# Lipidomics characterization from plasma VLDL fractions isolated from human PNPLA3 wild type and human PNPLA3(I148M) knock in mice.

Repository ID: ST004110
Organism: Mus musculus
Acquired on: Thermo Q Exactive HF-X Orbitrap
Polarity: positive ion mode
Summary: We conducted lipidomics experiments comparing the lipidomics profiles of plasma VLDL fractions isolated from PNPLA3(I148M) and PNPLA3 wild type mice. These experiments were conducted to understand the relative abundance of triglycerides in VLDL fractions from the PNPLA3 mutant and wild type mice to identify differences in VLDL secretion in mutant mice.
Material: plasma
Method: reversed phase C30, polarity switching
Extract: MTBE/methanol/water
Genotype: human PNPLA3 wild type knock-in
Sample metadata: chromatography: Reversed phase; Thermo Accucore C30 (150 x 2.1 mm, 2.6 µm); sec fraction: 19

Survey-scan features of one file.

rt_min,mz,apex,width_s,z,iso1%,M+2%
21.49,997.8544,1.5e6,6,-,-,-
21.49,978.8457,1.3e6,17,1,80,-
21.49,408.3084,1.2e6,17,-,-,-
21.51,938.8177,1.2e6,5,1,73,-
21.52,888.8026,2.1e7,7,1,60,20
21.52,924.8024,1.3e7,6,1,66,-
21.52,810.7552,4.6e6,7,1,50,15
21.52,893.7580,1.5e6,6,1,63,-
21.62,902.8175,2.0e8,6,1,64,22
21.62,926.8177,3.6e7,6,1,69,-
21.62,973.8543,1.0e7,8,1,71,21
21.62,907.7723,8.2e6,5,1,70,26
21.62,997.8579,1.6e6,4,1,91,-
21.62,225.6990,1.6e6,6,2,35,-
21.64,225.7059,1.6e6,5,-,-,-
21.65,603.5345,1.9e7,6,1,41,10
21.65,219.1951,5.1e6,6,2,21,-
21.65,897.7318,2.5e6,6,1,68,-
21.65,943.8436,2.2e6,6,1,94,-
21.65,918.8464,2.1e6,5,-,-,-
21.65,587.5875,1.7e6,62,-,-,-
21.65,723.6619,1.5e6,6,1,55,-
21.65,311.0450,1.5e6,234,-,-,-
21.65,760.6675,1.2e6,32,-,-,-
21.67,876.8020,6.3e8,6,1,62,21
21.67,947.8388,3.3e7,6,1,65,22
21.67,881.7567,2.2e7,7,1,64,20
21.67,900.8019,1.9e7,6,1,63,-
21.67,219.2019,5.5e6,6,2,22,-
21.67,1735.5714,4.8e6,5,1,115,71
21.67,219.4527,3.2e6,6,-,-,-
21.67,219.4458,3.0e6,6,-,-,-
21.67,919.8453,2.7e6,6,1,57,-
21.67,1761.5855,2.0e6,6,1,99,63
21.67,224.8500,1.4e6,7,-,-,-
21.67,1741.5280,1.3e6,4,-,-,-
21.68,577.5189,2.6e7,7,1,41,10
21.68,932.8269,2.5e6,6,1,69,-
21.70,928.8324,4.2e7,6,1,72,27
21.70,999.8694,2.2e6,7,1,84,-
21.70,1709.5562,1.6e6,3,1,118,-
21.71,850.7863,1.7e8,6,1,61,18
21.71,921.8223,7.9e6,6,1,63,24
21.71,855.7422,7.9e6,6,1,58,18
21.71,212.6978,1.4e6,6,-,-,-
21.71,212.6914,1.4e6,5,-,-,-
21.71,933.7854,1.2e6,8,1,83,-
21.73,1284.9184,1.4e6,19,1,101,-
21.75,551.5032,5.8e6,8,1,34,-
21.75,601.5191,1.6e6,7,1,46,-
21.77,824.7706,4.0e7,5,1,57,17
21.77,954.8482,3.6e6,7,1,74,31
21.77,829.7259,2.3e6,6,1,53,-
21.77,714.6188,2.2e6,6,1,50,-
21.77,895.8083,2.0e6,6,1,65,26
21.78,369.3512,2.3e6,6,1,34,-
21.80,575.5031,1.3e6,9,1,48,-
21.84,774.6920,1.3e6,200,-,-,-
21.87,645.6656,2.7e6,122,-,-,-
21.87,717.7242,2.6e6,141,-,-,-
21.89,890.8180,1.3e7,6,1,64,22
21.89,271.1514,2.5e6,89,-,-,-
21.89,708.6098,1.8e6,64,-,-,-
21.89,343.1726,1.8e6,67,-,-,-
21.90,914.8186,1.3e6,5,1,66,-
21.91,978.8493,1.4e6,8,1,81,-
21.93,864.8023,8.3e6,6,1,58,20
21.98,916.8335,3.8e6,14,1,64,-
21.98,860.8073,1.5e6,6,1,65,-
22.00,838.7867,4.3e6,5,1,61,18
22.00,952.8342,2.5e6,5,1,63,-
22.02,369.3515,5.9e6,5,1,30,-
22.02,690.6190,2.8e6,5,1,43,-
22.02,675.6591,2.7e6,29,1,51,32
22.02,1286.9335,2.6e6,8,1,92,75
22.02,834.7923,2.3e6,6,1,57,-
22.02,646.6689,1.4e6,89,-,-,-
22.03,930.8491,1.5e7,14,1,66,23
22.03,773.7867,1.6e6,147,-,-,-
22.08,909.7892,2.5e6,7,1,80,23
22.09,904.8337,4.8e7,7,1,65,22
22.09,956.8647,6.2e6,6,1,69,25
22.09,975.8703,2.8e6,6,1,64,22
22.12,928.8336,3.9e6,6,1,69,-
22.12,605.5506,1.6e6,8,1,47,-
22.15,878.8181,5.3e7,5,1,62,20
22.15,883.7734,3.0e6,5,1,61,22
22.15,949.8551,2.7e6,5,1,72,21
22.20,910.8264,2.3e6,5,1,80,27
22.22,852.8022,2.0e7,5,1,61,19
22.28,745.6571,1.9e6,64,-,-,-
22.30,918.8490,2.1e6,10,1,60,19
22.36,892.8335,3.6e6,6,1,66,20
22.37,369.3515,1.4e7,5,1,33,4
22.37,666.6188,4.3e6,4,-,-,-
22.37,667.6137,3.2e6,143,-,-,-
22.37,836.8074,1.9e6,6,1,57,-
22.37,911.7765,1.5e6,5,1,63,-
22.37,1315.2047,1.3e6,4,1,90,51
22.37,944.8652,1.2e6,10,1,72,30
22.39,888.8383,2.0e6,7,1,74,29
22.43,866.8175,2.5e6,6,1,52,15
22.46,862.8232,3.3e6,6,1,56,20
22.48,932.8649,7.3e6,7,1,71,25
22.55,958.8805,2.5e6,9,1,70,-
22.55,703.6877,1.8e6,106,1,47,47
22.56,906.8493,1.1e7,8,1,66,21
22.59,745.7552,2.0e6,137,-,-,-
22.59,773.6886,1.9e6,246,-,-,-
22.61,801.8178,1.4e6,177,-,-,-
22.62,938.8550,1.9e6,5,1,87,34
22.64,789.6830,2.3e6,212,-,-,-
22.64,1289.9523,1.4e6,18,-,-,-
22.65,880.8334,7.4e6,7,1,62,21
22.71,327.2503,1.8e6,88,-,-,-
22.74,920.8642,1.5e6,9,1,52,-
22.77,267.1062,8.0e6,242,-,-,-
22.78,864.8383,3.2e6,7,1,59,28
22.80,391.2838,2.8e6,8,-,-,-
22.80,757.7909,1.2e6,133,-,-,-
22.80,731.7219,1.2e6,139,-,-,-
22.81,1333.3234,7.4e7,6,1,93,45
22.81,1990.9723,5.6e6,6,1,137,94
22.81,257.2262,3.0e6,5,1,19,-
22.81,259.2419,2.1e6,6,-,-,-
22.81,509.4749,1.2e6,9,1,38,-
22.83,369.3514,3.4e8,5,1,30,4
22.83,675.6783,4.9e7,6,1,51,12
22.83,701.6194,2.6e7,321,1,46,-
22.83,685.6244,1.5e7,278,1,45,-
22.83,1332.3175,9.6e6,5,-,-,-
22.83,1026.9956,7.3e6,5,1,81,34
22.83,422.3415,6.6e6,9,1,33,7
22.83,338.3414,5.5e6,10,1,24,-
22.83,663.4538,4.9e6,9,1,44,10
22.83,322.2949,4.7e6,167,-,-,-
22.83,228.1958,4.2e6,12,-,-,-
22.83,243.2107,3.8e6,5,1,22,-
22.83,1338.2737,3.5e6,7,1,91,40
22.83,305.2684,3.1e6,325,-,-,-
22.83,665.5988,2.8e6,185,1,40,-
22.83,674.6721,2.7e6,5,-,-,-
22.83,680.6341,2.6e6,7,-,-,-
22.83,1316.2957,2.6e6,6,1,106,51
22.83,215.1796,2.3e6,5,-,-,-
22.83,287.2732,2.2e6,6,-,-,-
22.83,916.8694,2.0e6,9,1,57,30
22.83,247.2418,1.9e6,4,-,-,-
22.83,219.2107,1.7e6,4,-,-,-
22.83,273.2574,1.6e6,5,-,-,-
22.83,233.2262,1.6e6,5,-,-,-
22.83,729.7593,1.5e6,144,-,-,-
22.83,203.1795,1.5e6,6,-,-,-
22.83,537.5059,1.5e6,7,-,-,-
22.83,1070.0565,1.3e6,186,-,-,-
22.83,723.5113,1.2e6,8,1,40,-
22.83,229.1946,1.2e6,5,-,-,-
22.84,1326.2795,9.6e6,6,1,106,47
22.84,668.6373,2.8e6,5,1,59,20
22.84,673.6969,2.3e6,112,1,51,-
22.84,680.4809,1.7e6,9,1,59,-
22.84,350.3262,1.5e6,186,-,-,-
22.84,1983.9234,1.5e6,4,1,125,-
22.84,201.1637,1.3e6,5,-,-,-
22.86,436.3573,1.7e6,17,-,-,-
22.87,394.3474,2.9e6,323,-,-,-
22.87,960.8956,1.3e6,11,1,88,32
22.89,838.8227,1.8e6,6,1,55,-
22.90,890.8546,3.0e6,6,1,62,-
22.93,1290.9644,1.3e6,21,1,96,72
22.96,934.8800,2.2e6,10,1,66,19
23.15,908.8644,2.1e6,7,1,67,22
23.15,918.8856,1.3e6,10,1,93,32
23.27,892.8698,2.5e6,10,1,70,24
23.41,866.8538,1.5e6,7,1,64,28
23.97,253.0906,7.6e6,401,-,-,-
24.34,205.1295,1.2e6,221,-,-,-
24.58,1006.8610,2.1e6,144,1,38,-
24.58,668.6171,1.2e6,146,-,-,-
24.59,721.5857,1.8e6,135,-,-,-
24.73,724.6049,1.0e7,143,-,-,-
24.75,760.6666,1.4e6,130,-,-,-
24.91,408.3084,1.5e6,145,-,-,-
24.92,723.6016,2.0e7,143,-,-,-
24.95,703.6313,1.0e7,144,-,-,-
25.04,250.1777,1.2e6,143,-,-,-
25.10,704.6355,4.6e6,143,-,-,-
25.10,1005.8576,2.7e6,144,-,-,-
25.10,725.6083,2.5e6,144,-,-,-
25.10,679.5754,1.3e6,128,-,-,-
25.24,343.1726,2.6e6,147,-,-,-
25.26,707.6065,6.1e6,136,1,52,14
25.27,271.1514,2.9e6,151,-,-,-
25.27,202.1299,1.9e6,183,-,-,-
25.29,303.1174,2.1e6,147,1,14,-
25.30,225.0958,7.4e6,130,1,8,-
25.30,327.2503,4.1e6,59,1,19,-
25.30,355.2816,1.3e6,23,-,-,-
25.31,206.1037,1.8e6,9,-,-,-
25.33,239.1114,2.8e7,7,1,9,-
